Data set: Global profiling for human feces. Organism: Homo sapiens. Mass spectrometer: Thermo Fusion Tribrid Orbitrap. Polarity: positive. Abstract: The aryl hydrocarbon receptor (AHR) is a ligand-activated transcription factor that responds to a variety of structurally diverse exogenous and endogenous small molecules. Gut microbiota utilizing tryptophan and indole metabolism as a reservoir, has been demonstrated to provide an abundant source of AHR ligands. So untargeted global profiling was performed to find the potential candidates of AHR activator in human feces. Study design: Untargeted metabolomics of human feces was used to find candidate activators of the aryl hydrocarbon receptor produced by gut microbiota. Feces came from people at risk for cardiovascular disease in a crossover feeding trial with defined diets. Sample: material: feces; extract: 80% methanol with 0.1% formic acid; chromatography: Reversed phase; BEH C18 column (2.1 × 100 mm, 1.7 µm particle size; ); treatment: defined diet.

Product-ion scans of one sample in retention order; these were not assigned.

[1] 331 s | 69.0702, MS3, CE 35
(65.906 85)
(63.912 80)
(63.619 88)
(59.215 80)
(58.550 84)
(57.766 90)
(56.971 76)
(54.686 79)
(54.481 100)
(51.685 97)

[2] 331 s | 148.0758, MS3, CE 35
(148.076 100)
(118.301 32)
(53.647 29)

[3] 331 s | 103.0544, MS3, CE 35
(103.054 34)
(95.050 41)
(89.478 25)
(77.039 100)

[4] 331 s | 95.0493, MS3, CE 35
(63.712 94)
(55.316 100)

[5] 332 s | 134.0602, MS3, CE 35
(134.060 100)
(116.049 13)
(107.050 3)
(106.065 61)
(105.034 22)
(104.049 3)
(92.845 1)
(85.849 1)
(79.054 20)
(77.039 3)

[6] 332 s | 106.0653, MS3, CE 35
(106.065 95)
(95.049 27)
(89.039 1)
(79.054 56)
(78.034 2)
(77.039 100)
(51.023 8)

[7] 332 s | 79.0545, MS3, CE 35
(79.054 38)
(77.039 100)
(63.024 2)
(53.039 5)
(51.023 22)

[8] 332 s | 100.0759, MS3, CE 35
(100.076 100)
(82.065 12)
(80.558 7)
(78.257 7)
(56.828 6)
(56.050 51)
(55.243 6)
(55.055 16)

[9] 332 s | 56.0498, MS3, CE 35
(56.050 100)
(54.403 20)
(51.936 28)
(50.660 21)

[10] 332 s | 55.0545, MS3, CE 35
(52.901 100)

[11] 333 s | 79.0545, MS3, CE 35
(79.055 31)
(77.039 100)
(65.039 9)
(63.593 6)
(52.027 17)
(51.023 35)

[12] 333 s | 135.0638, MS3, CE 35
(135.064 100)
(107.069 53)
(106.038 21)
(85.530 11)
(80.992 11)
(80.058 16)

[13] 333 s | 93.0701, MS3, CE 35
(91.054 45)
(77.039 100)
(73.182 16)
(55.972 19)
(51.023 22)

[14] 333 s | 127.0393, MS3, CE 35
(127.039 100)
(109.029 10)
(95.674 3)
(77.586 3)
(55.018 3)
(53.039 11)
(50.668 3)

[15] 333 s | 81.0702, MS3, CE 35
(81.070 59)
(79.054 65)
(53.039 100)

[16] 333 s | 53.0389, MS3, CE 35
(51.023 100)
(50.260 29)

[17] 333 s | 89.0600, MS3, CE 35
(74.139 85)
(61.073 100)

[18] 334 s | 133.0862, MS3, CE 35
(125.555 87)
(118.997 93)
(118.683 92)
(97.853 93)
(96.329 91)
(93.532 90)
(82.720 94)
(74.638 87)
(68.775 93)
(62.470 100)

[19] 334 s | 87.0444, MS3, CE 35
(84.382 88)
(79.958 97)
(79.060 98)
(74.250 83)
(72.650 80)
(65.209 89)
(63.954 91)
(62.481 100)
(57.384 95)
(54.965 84)

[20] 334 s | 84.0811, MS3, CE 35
(84.081 100)
(82.065 10)
(79.657 2)
(69.058 3)
(56.050 35)
(55.054 5)

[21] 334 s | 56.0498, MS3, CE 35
(53.939 74)
(52.009 74)
(51.483 100)
(51.231 84)
(51.102 84)

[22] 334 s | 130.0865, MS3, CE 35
(116.568 100)

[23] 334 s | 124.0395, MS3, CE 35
(124.039 100)
(96.045 17)
(80.050 45)
(78.034 32)
(61.309 4)

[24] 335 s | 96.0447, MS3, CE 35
(96.044 100)
(87.172 5)
(78.034 17)
(68.050 11)
(65.610 4)
(51.530 4)

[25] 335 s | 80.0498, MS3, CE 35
(80.050 100)
(53.039 18)

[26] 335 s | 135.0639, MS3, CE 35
(135.064 100)
(107.069 71)
(106.037 36)
(105.611 19)
(96.317 22)
(95.457 22)

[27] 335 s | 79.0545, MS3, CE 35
(79.055 28)
(77.048 17)
(77.039 100)
(52.027 13)
(51.023 37)

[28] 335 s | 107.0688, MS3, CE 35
(107.069 100)
(91.055 38)
(80.058 71)
(79.054 26)
(78.042 32)
(57.963 18)
(53.512 16)

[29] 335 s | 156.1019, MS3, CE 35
(148.176 100)
(95.255 55)

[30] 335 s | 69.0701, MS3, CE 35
(67.460 90)
(66.628 95)
(63.415 99)
(60.995 94)
(57.675 100)
(56.725 94)
(55.219 99)
(54.243 100)
(53.325 89)
(50.214 93)

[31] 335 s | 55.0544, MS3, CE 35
(53.040 97)
(52.748 85)
(52.737 100)
(50.256 94)

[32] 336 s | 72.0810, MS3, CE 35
(72.081 100)
(70.065 21)
(57.058 24)
(56.050 12)
(55.055 12)

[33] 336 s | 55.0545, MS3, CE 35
(52.083 96)
(51.896 100)
(50.402 96)

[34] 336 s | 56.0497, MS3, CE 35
(56.050 100)

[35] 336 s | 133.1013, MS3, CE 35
(133.101 21)
(125.919 11)
(105.070 100)
(91.054 49)
(89.990 11)
(51.776 13)

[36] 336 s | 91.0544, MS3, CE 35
(91.054 100)
(65.039 80)

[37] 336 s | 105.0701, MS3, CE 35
(105.070 100)
(103.055 41)
(95.050 47)
(79.055 66)
(77.039 90)

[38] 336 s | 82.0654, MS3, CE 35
(82.066 83)
(55.054 100)

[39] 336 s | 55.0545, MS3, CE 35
(50.931 100)

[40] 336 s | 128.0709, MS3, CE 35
(97.155 96)
(76.636 100)
(51.490 88)

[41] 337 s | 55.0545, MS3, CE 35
(50.421 100)

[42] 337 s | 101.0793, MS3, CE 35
(94.738 98)
(84.090 93)
(73.824 90)
(72.221 87)
(67.088 86)
(66.752 89)
(55.692 88)
(54.067 100)
(53.037 91)
(52.777 91)

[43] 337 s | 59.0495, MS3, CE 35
(56.247 81)
(56.023 92)
(55.986 87)
(55.652 96)
(54.511 89)
(53.017 100)
(51.465 98)

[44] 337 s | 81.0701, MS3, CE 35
(81.069 87)
(79.055 100)
(71.678 79)
(71.248 67)
(66.098 65)
(64.631 66)
(59.034 69)
(53.863 73)
(53.858 72)
(50.716 63)

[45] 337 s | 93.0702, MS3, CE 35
(91.055 70)
(77.039 100)
(60.198 58)
(52.421 52)

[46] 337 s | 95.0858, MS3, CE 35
(67.054 100)
(60.327 43)
(55.055 84)

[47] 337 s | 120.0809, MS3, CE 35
(120.081 50)
(103.054 100)
(95.049 10)
(93.070 14)
(91.055 12)
(77.039 10)
(52.382 4)
(50.900 4)

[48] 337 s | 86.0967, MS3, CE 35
(78.961 88)
(72.238 84)
(71.356 93)
(69.094 85)
(64.323 88)
(60.361 100)
(59.206 83)
(54.948 83)
(53.866 83)
(51.805 84)

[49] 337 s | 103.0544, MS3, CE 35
(103.054 89)
(95.050 100)
(77.039 93)
(59.778 30)
(57.815 29)

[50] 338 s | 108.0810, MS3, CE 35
(108.081 100)
(93.058 56)
(92.051 3)
(91.055 4)
(81.070 4)
(80.050 3)
(79.055 7)
(67.055 12)
(65.039 10)
(53.039 3)

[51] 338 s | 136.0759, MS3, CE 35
(136.077 100)
(124.076 44)
(108.081 52)
(106.065 31)
(93.057 21)
(81.070 17)
(79.054 14)
(71.123 14)
(67.055 36)
(65.039 17)

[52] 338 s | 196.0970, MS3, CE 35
(178.278 100)
(148.179 74)
(123.064 35)
(108.081 62)

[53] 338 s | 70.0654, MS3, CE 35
(70.065 100)
(67.532 6)
(67.462 5)
(66.846 6)
(61.796 6)
(60.535 7)
(60.097 5)
(55.148 6)
(54.112 6)
(53.067 6)

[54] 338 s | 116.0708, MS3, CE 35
(110.881 73)
(107.046 87)
(98.921 88)
(67.074 78)
(62.733 100)
(61.860 72)
(57.168 74)
(56.702 77)
(55.187 74)
(53.814 76)

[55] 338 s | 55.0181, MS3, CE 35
(52.169 91)
(51.988 100)

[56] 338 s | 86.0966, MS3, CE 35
(78.974 100)
(69.287 97)

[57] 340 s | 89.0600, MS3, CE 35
(86.964 72)
(86.307 71)
(78.120 77)
(74.343 68)
(72.151 65)
(66.504 100)

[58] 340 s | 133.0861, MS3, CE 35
(117.772 80)
(106.958 84)
(104.777 80)
(81.752 87)
(77.012 80)
(76.423 83)
(75.775 91)
(75.103 86)
(68.266 82)
(67.403 100)

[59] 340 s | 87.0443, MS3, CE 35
(77.476 91)
(76.245 88)
(64.765 84)
(64.406 86)
(62.380 87)
(60.246 85)
(59.686 97)
(59.203 84)
(57.439 87)
(57.395 100)

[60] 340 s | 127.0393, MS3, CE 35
(127.039 100)
(109.028 7)
(102.431 3)
(71.128 3)
(55.018 6)
(53.039 14)

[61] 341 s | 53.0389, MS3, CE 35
(51.023 100)
(50.032 73)

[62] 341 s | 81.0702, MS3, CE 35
(81.070 84)
(79.055 92)
(75.419 32)
(66.251 29)
(53.039 100)

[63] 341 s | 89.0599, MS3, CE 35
(85.115 93)
(74.598 79)
(67.110 100)
(64.111 93)

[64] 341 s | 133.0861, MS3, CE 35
(92.223 94)
(76.206 86)
(72.273 100)
(71.813 88)
(70.163 91)
(65.743 99)
(63.577 83)
(58.917 91)
(57.855 84)
(53.473 96)

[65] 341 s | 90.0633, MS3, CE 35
(88.127 91)
(86.428 95)
(76.406 99)
(75.820 92)
(74.241 95)
(68.302 100)
(64.996 99)
(64.741 94)
(62.256 89)
(56.981 94)

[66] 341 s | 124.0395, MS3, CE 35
(124.039 100)
(98.038 5)
(96.044 14)
(92.778 4)
(84.190 5)
(83.751 5)
(80.050 45)
(78.034 26)
(53.039 5)

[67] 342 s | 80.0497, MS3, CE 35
(80.050 100)
(53.039 14)

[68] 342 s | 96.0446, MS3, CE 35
(96.044 100)
(78.034 19)
(68.050 12)
(65.841 5)
(53.512 4)

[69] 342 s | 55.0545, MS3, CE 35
(51.023 100)

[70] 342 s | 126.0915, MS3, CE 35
(126.091 5)
(98.097 8)
(83.086 4)
(81.070 7)
(79.054 5)
(56.050 9)
(55.054 100)

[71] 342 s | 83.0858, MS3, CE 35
(78.407 7)
(58.131 7)
(55.054 100)
(53.039 9)

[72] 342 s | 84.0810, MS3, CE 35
(84.081 100)
(82.065 8)
(67.055 2)
(56.050 35)
(55.054 7)

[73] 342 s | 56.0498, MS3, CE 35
(51.451 100)
(50.503 96)

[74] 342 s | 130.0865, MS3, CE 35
(83.182 100)
(70.337 86)

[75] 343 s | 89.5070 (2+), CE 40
(178.282 11)
(131.974 7)
(113.964 99)
(99.948 13)
(87.004 18)
(77.999 13)
(72.937 100)
(72.081 8)
(72.045 7)
(55.935 20)

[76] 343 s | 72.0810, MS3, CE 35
(72.081 100)
(70.065 17)
(57.058 21)
(56.050 18)
(55.055 14)

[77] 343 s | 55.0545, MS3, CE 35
(53.074 100)
(51.170 83)
(50.997 70)
(50.565 82)

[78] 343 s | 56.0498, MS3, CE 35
(56.050 100)
(53.977 29)
(53.787 24)
(53.770 29)
(52.368 27)
(51.673 26)
(50.844 30)

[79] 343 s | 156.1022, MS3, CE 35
(148.175 100)
(135.555 63)

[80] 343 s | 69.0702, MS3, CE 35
(66.632 87)
(63.684 89)
(62.558 96)
(62.476 80)
(59.834 88)
(57.547 100)
(56.158 82)
(55.074 94)
(54.825 82)
(53.197 82)

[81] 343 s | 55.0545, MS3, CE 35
(52.824 82)
(52.714 82)
(52.520 91)
(52.185 77)
(51.963 100)
(51.421 71)

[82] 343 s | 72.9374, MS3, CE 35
(72.937 100)
(57.969 16)
(55.935 27)

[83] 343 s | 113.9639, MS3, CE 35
(72.937 100)
(52.642 11)

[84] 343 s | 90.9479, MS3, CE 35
(72.937 100)
(52.969 28)

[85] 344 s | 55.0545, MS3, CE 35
(53.446 100)

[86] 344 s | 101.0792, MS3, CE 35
(93.665 84)
(93.125 86)
(87.838 85)
(85.566 80)
(76.981 87)
(76.808 92)
(72.306 100)
(62.527 87)
(58.809 86)
(52.942 92)

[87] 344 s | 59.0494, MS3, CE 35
(54.923 86)
(54.332 98)
(54.139 95)
(54.082 93)
(53.653 78)
(53.522 89)
(52.717 86)
(52.244 100)
(51.003 89)

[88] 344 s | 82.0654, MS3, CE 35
(82.065 73)
(62.420 53)
(55.055 100)
(53.512 56)
(50.614 63)

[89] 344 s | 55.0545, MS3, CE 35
(51.318 92)
(50.914 89)
(50.243 100)

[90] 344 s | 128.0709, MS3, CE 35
(120.879 100)
(110.703 97)
(64.231 91)

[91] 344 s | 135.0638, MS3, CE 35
(135.064 100)
(107.069 43)
(99.037 17)
(68.801 14)
(53.242 16)
(50.545 15)

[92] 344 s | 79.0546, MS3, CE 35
(79.055 43)
(77.039 100)
(52.027 32)
(51.023 51)

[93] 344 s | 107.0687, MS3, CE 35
(107.069 100)
(91.054 23)
(80.058 47)
(79.625 15)
(79.054 21)
(78.043 27)
(77.038 15)

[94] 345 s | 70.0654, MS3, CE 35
(70.065 100)
(58.302 7)

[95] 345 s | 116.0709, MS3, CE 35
(109.328 73)
(94.268 83)
(74.539 86)
(69.900 74)
(67.721 74)
(65.356 84)
(61.333 100)
(58.277 80)
(57.846 73)
(50.163 75)

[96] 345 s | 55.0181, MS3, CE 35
(51.676 88)
(51.597 100)
(51.266 85)
(50.636 87)
(50.241 93)

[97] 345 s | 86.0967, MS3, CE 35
(86.097 100)
(67.662 32)
(55.700 33)

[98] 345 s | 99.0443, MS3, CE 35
(94.902 76)
(92.617 100)
(90.594 70)
(86.326 72)
(73.196 81)
(68.920 73)
(64.081 81)
(62.629 74)
(60.696 83)
(60.081 72)

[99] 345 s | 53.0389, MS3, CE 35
(50.444 100)
(50.268 86)

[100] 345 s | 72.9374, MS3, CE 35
(72.938 100)
(69.923 18)
(63.307 19)
(55.935 51)
(55.157 17)
(52.450 25)
